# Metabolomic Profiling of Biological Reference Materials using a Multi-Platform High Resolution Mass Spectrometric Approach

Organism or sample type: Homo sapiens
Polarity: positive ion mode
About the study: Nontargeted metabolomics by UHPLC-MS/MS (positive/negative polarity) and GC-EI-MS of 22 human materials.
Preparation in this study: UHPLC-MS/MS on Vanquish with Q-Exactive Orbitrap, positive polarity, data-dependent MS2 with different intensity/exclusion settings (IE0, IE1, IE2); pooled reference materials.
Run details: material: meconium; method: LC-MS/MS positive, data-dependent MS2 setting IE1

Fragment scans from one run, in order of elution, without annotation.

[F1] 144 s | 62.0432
56.996 1
62.043 100

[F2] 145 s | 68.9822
53.003 100
68.982 22

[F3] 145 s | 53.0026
53.003 100
53.039 12

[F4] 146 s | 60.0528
54.006 1
60.053 100

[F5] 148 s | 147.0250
84.960 5
86.993 25
101.019 8
105.003 99
119.019 13
119.030 78
123.014 30
128.022 4
128.950 4
129.014 6
137.040 68
147.024 100

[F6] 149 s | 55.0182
53.003 39
53.039 100
55.018 35

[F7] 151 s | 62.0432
53.812 2
62.043 100

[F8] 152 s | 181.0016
84.960 3
86.993 3
105.003 4
111.055 3
134.996 3
138.066 3
153.007 27
162.991 4
163.086 3
171.017 64
181.002 100

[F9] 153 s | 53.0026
53.003 100
53.039 12

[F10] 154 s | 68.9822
53.003 100
55.018 11

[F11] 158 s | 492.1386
121.856 10
248.018 26
249.023 21
249.107 16
258.145 45
266.018 59
266.075 24
267.019 100
267.080 23
267.109 45
347.090 17
348.090 30
374.069 41
392.076 36
400.664 12
403.081 14
424.490 12
474.085 17
475.069 40

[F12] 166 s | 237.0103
92.079 6
105.003 5
126.030 8
131.054 4
191.004 9
199.030 5
201.047 23
209.016 17
212.016 11
219.057 8
227.026 100
229.042 16
230.026 7
237.009 31

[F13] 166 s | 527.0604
334.038 16
352.048 10
359.033 28
377.044 100
419.091 7

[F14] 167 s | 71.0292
50.516 5
58.998 22
59.521 100
60.022 12
68.526 58
69.027 8
71.029 92

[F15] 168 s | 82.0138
58.998 46
71.029 100
77.008 39
80.034 40
80.058 5

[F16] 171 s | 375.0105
199.999 5
206.983 6
217.024 7
224.993 5
243.003 53
261.014 67
307.008 20
322.020 6
323.004 8
325.021 17
332.005 41
350.015 100
368.026 31
375.010 50

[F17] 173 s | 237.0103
70.893 5
112.881 5
126.029 7
191.005 6
201.047 21
209.014 22
212.015 14
219.057 11
227.026 100
229.042 12
230.026 8
237.010 25

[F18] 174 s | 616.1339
92.078 4
236.088 10
254.098 82
272.109 32
280.078 11
298.088 26
377.069 7
389.071 5
404.115 29
422.129 5
430.096 100
448.106 24

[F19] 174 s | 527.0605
334.038 18
352.049 9
359.032 30
377.044 100
395.054 4
419.091 5

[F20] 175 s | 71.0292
50.516 5
58.998 24
59.521 100
60.022 8
68.526 64
69.027 7
71.029 92

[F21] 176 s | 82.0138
58.998 47
62.024 5
71.029 100
77.008 49
80.034 47
80.058 6

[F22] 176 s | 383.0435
98.854 5
185.834 6
231.794 6
241.042 15
245.036 100
251.114 52
252.045 6
259.052 13
285.068 6
295.052 11
323.021 46
339.046 7
341.031 76
365.031 52
383.040 60

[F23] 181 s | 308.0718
92.079 4
141.051 8
159.061 7
171.062 6
195.062 4
213.072 31
223.056 8
231.082 18
241.067 86
259.077 30
264.083 4
285.056 100
290.123 5
303.067 49

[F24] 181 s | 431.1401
84.044 28
98.984 8
134.045 57
181.059 4
187.071 48
199.070 5
227.067 26
245.077 100

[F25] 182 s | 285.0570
141.051 5
142.035 3
159.061 9
213.072 29
223.056 6
231.082 16
241.042 3
241.067 74
259.078 31
267.046 3
285.057 100

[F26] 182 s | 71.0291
50.516 6
58.998 22
59.521 100
60.022 9
68.526 55
69.027 7
71.029 76

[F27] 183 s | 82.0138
58.998 47
71.029 100
77.008 40
80.034 42
80.057 6

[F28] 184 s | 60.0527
59.961 1
60.045 100
60.053 36
60.081 26

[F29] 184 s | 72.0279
53.039 4
55.055 100
57.058 30
60.022 7
60.520 13
69.027 5
69.525 8
72.028 8

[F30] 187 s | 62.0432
50.516 2
56.689 2
58.998 7
59.521 33
62.043 100

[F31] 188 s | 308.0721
141.051 9
159.061 12
171.062 6
187.015 5
196.046 4
213.072 37
223.056 8
231.082 20
241.067 93
259.077 43
282.093 5
285.056 100
303.068 59
308.074 5

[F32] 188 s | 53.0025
50.016 1
51.023 3
53.003 100

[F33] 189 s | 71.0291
50.516 6
58.998 21
59.521 100
60.022 10
68.526 61
69.027 7
71.029 79

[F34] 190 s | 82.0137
56.965 12
58.998 62
71.029 100
77.008 57
80.034 46
80.058 8
82.014 5

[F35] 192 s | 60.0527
60.045 100
60.053 49
60.081 31

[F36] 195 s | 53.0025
50.016 1
51.023 2
53.003 100

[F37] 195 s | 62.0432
50.516 2
53.041 2
58.998 5
59.521 18
62.043 100

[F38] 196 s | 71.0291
50.516 5
56.965 6
58.998 22
59.521 100
60.022 9
68.527 80
69.027 7
71.029 100

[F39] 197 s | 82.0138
54.042 5
56.965 5
58.998 69
71.029 100
77.008 63
80.034 43
80.058 11
82.014 6

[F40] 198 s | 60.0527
59.961 1
60.045 100
60.053 50
60.081 29

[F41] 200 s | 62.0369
54.558 2
58.998 6
59.521 34
62.037 100

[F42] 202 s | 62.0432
58.998 7
59.521 24
62.043 100

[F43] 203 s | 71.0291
50.516 5
58.998 23
59.521 100
60.022 11
68.527 55
69.027 8
71.029 81

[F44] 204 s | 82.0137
54.042 6
55.018 6
56.965 5
58.998 55
71.029 100
77.008 64
80.034 48
80.058 18
82.014 5

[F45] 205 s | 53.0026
50.016 1
51.023 2
53.003 100

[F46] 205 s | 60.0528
54.006 1
60.053 100

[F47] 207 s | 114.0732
72.081 6
72.937 100
73.047 8
90.948 66
91.057 30
108.958 16

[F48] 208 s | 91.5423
53.895 5
61.011 12
62.990 15
65.039 33
71.029 8
72.937 70
73.047 100
73.938 8
79.021 30
81.000 23

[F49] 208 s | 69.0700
53.003 100
69.070 21

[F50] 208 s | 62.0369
58.998 5
59.521 22
62.037 100

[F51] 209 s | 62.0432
58.998 4
59.521 15
62.043 100
